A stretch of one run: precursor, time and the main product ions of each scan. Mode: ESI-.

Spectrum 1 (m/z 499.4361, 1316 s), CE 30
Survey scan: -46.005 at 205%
strong (>30%): 93.0165 124.0907 158.1687 182.9246 210.9930 237.1873 264.0243 302.8264 393.2917 450.6653 499.4349

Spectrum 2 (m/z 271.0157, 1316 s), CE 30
strong (>30%): 112.9845
medium (5-30%): 68.9946 213.0482 213.0597
weak (<5%): 72.9760 107.9498

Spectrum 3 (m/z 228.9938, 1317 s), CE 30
strong (>30%): 112.9844 182.9879
medium (5-30%): 68.9945 84.0220 132.9909 196.9149
weak (<5%): 126.9004 163.8258

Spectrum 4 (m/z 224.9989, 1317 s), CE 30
strong (>30%): 111.0052 130.9915 164.8948 181.0072 224.9991
medium (5-30%): 52.0421 56.0111 192.8895

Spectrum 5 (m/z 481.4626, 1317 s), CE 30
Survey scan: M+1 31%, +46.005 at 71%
strong (>30%): 59.0127 211.0754 211.0961 302.8257 409.3115 476.3027 481.4619

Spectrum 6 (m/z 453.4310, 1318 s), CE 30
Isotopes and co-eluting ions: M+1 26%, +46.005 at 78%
strong (>30%): 211.0162
medium (5-30%): 52.9325 59.0127 59.9884 60.0542 75.9267 139.8723 160.8348 177.9452 302.8263 332.1120 351.9336 446.4163 453.4317

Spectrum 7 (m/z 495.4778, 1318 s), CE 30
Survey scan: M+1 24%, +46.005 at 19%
strong (>30%): 59.0127 61.9854 92.0438 198.9688 211.0161 302.8344 313.8034 422.6579 466.0548

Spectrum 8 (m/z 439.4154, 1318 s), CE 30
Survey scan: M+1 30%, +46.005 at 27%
strong (>30%): 53.9937 55.9872 149.0573 198.0849 245.1082 302.8273 395.3925 439.4147

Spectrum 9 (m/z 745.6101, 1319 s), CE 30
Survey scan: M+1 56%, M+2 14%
strong (>30%): 107.1024 126.0389 174.8266 302.8220 312.9930 435.4527 498.3085

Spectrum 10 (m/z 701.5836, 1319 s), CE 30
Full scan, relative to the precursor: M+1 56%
strong (>30%): 56.0223 76.0655 219.0301 250.0479 302.8375 398.1913 537.7058 649.5014 682.4486

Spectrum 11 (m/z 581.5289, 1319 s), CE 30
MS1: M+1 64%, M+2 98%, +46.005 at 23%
strong (>30%): 215.0126 302.8241 456.7963
medium (5-30%): 55.0766 87.0126 92.8962 100.8535 138.1610 145.0402 163.8570 476.1147 519.8577

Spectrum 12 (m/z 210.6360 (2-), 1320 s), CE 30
strong (>30%): 53.2296 83.9536 88.2161 111.9843 112.9844 130.6615 167.1074 214.6630 228.6775 260.3282
medium (5-30%): 171.7482 314.4733

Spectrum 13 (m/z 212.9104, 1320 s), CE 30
strong (>30%): 168.9885
medium (5-30%): 118.9231 212.9105
weak (<5%): 95.0335 116.1348 148.9819 165.1788 180.1238 206.9287

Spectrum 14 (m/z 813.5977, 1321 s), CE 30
strong (>30%): 210.7515 302.8278
medium (5-30%): 62.0211 64.9477 64.9773 210.7700 255.2835 363.1738 376.8806 611.7144

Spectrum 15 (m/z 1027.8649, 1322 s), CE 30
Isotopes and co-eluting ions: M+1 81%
strong (>30%): 302.8254 689.5625 837.8781
medium (5-30%): 118.9666 782.9302

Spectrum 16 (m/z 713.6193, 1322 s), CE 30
strong (>30%): 212.0366
medium (5-30%): 72.0325 86.9847 189.0646 302.8254 470.9670

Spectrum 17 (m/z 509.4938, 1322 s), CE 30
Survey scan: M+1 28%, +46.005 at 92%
strong (>30%): 114.0870 131.0877 210.9145 210.9335 292.7134 293.9504 302.8370 369.2528 422.9770 493.4453 509.4918

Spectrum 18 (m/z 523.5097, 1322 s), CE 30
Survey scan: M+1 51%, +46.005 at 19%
strong (>30%): 210.8555 210.8727
medium (5-30%): 59.0127 71.0810 71.8826 91.0937 129.0639 194.2342 302.8365

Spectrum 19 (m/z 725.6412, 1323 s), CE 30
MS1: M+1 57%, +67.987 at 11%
strong (>30%): 62.0238 67.9877 208.1116 302.8281 427.8204 451.8705 714.2046
medium (5-30%): 66.8812 182.8991 237.8454 268.2966 308.9866 357.9437 464.9449 582.6727 702.4091

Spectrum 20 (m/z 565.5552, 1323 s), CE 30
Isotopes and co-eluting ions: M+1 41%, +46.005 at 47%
strong (>30%): 84.9457 108.0593 154.0012 157.1108 283.0266 302.8360 331.7830

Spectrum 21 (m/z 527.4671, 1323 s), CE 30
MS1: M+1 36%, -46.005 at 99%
strong (>30%): 93.0167 180.9804 210.8313 210.8553 527.4670
medium (5-30%): 60.9900 210.8758 263.9369 302.8195 302.8380 485.0305

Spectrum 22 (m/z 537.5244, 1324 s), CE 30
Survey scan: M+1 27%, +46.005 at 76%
strong (>30%): 57.8951 59.0127 82.1052 117.0533 176.0189 210.7897 210.8099 210.8343 215.0010 215.0124 219.0952 302.8323 310.1826 443.7898 459.0374 500.4202

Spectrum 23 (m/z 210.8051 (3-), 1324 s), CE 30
strong (>30%): 50.4135 59.9730 82.4370 91.8091 100.6950 108.2254 109.2340 110.5354 112.9846 137.4204 153.9285 161.1386 167.1069 214.6536 214.6652 302.8373 420.1857 426.4406 555.3017
medium (5-30%): 93.6856 125.9995

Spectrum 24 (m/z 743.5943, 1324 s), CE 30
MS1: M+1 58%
strong (>30%): 62.0694 302.8147 302.8358 702.0576
medium (5-30%): 72.0422 82.0572 107.9630 189.9588 227.8511

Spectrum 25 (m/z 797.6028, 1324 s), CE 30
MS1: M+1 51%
strong (>30%): 63.9663 67.9130 106.1329 112.9844 118.9837 262.7485 302.8365 500.5986

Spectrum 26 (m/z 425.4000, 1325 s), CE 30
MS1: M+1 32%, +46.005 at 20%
strong (>30%): 59.0128 59.9689 83.9095 87.0177 141.1444 163.9854 220.7439 271.0768 302.8318 345.7863 425.4001

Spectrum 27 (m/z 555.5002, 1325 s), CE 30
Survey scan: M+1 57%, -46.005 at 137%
strong (>30%): 68.0931 91.0207 93.0164 302.8297 523.8899 555.4982

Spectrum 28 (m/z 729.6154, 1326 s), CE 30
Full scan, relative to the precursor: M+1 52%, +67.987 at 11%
strong (>30%): 281.9723 302.8242 553.4082 602.9085 612.2244

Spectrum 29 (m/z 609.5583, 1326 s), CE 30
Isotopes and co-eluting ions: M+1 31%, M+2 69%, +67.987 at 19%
strong (>30%): 63.9818 105.8461 178.1471 203.2319 302.8312 364.2546 376.7511 605.3279

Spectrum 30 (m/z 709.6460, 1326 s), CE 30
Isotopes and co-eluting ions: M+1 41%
strong (>30%): 53.0780 54.9288 235.0347 302.8261 492.1196 504.4781

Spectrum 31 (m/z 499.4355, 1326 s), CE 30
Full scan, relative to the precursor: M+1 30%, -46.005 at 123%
strong (>30%): 91.0209 210.9822 243.0668 253.9845 302.8271 499.4357

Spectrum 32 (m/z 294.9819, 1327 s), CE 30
strong (>30%): 57.4303 58.7246 68.4063 74.8367 78.4192 86.6124 92.5155 108.8290 133.7126 137.8311 155.7538 158.6829 158.9745 160.4067 195.5312 214.6442 214.6554 224.6708 230.9858

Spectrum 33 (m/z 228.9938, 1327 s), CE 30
strong (>30%): 112.9845 182.9880 196.9154
medium (5-30%): 61.9535 68.9946 95.0582 132.9902 200.1204 216.1543

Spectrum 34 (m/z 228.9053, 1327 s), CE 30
strong (>30%): 112.9845 182.9877
medium (5-30%): 61.9893 68.9947 84.9897 196.9155 228.9058
weak (<5%): 157.0189 189.2317

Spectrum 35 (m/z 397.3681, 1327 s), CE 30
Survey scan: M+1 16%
strong (>30%): 54.9853 98.9886 105.9659 120.0032 125.1269 134.0806 140.1660 149.8616 181.9144 232.9688 253.7792 261.8676 302.8303 312.6759

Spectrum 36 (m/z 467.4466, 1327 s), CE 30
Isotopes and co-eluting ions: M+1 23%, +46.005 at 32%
strong (>30%): 213.0744 213.0848 302.8282 467.4459
medium (5-30%): 94.1105 157.9333 162.0016 211.1588 211.1667 211.1816 211.1857 240.9472 331.9037 334.7327

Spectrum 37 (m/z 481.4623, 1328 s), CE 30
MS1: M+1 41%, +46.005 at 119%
strong (>30%): 59.0127 211.0970 214.9876 214.9977 256.8054 302.8395 329.0461 409.3137 451.4498 481.4625

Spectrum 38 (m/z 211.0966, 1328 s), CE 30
strong (>30%): 51.5970 53.4438 53.7274 54.8644 61.8627 62.6181 64.2743 68.7725 73.4505 109.8743 112.9844 154.5132 159.7657 167.1071

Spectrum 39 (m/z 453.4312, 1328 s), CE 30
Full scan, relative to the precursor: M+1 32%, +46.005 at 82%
strong (>30%): 59.0127 61.9521 83.0708 104.9660 148.8172 187.1476 302.8351 376.8336 394.2371 453.4322

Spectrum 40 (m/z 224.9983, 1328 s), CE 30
strong (>30%): 111.0051 127.1418 164.8943 181.0078 224.9983
medium (5-30%): 57.0754 99.0939 148.8998

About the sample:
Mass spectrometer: Thermo Q Exactive HF-X Orbitrap
Sample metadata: run type: pooled QC; method: data-dependent MS2, negative mode; material: Hep3B Cells; chromatography: Reversed phase; Thermo Accucore C30 (150 x 2.1mm,2.6um)
Project: Hep3B PNPLA3 wild type and PNPLA3(I148M) lipidomics
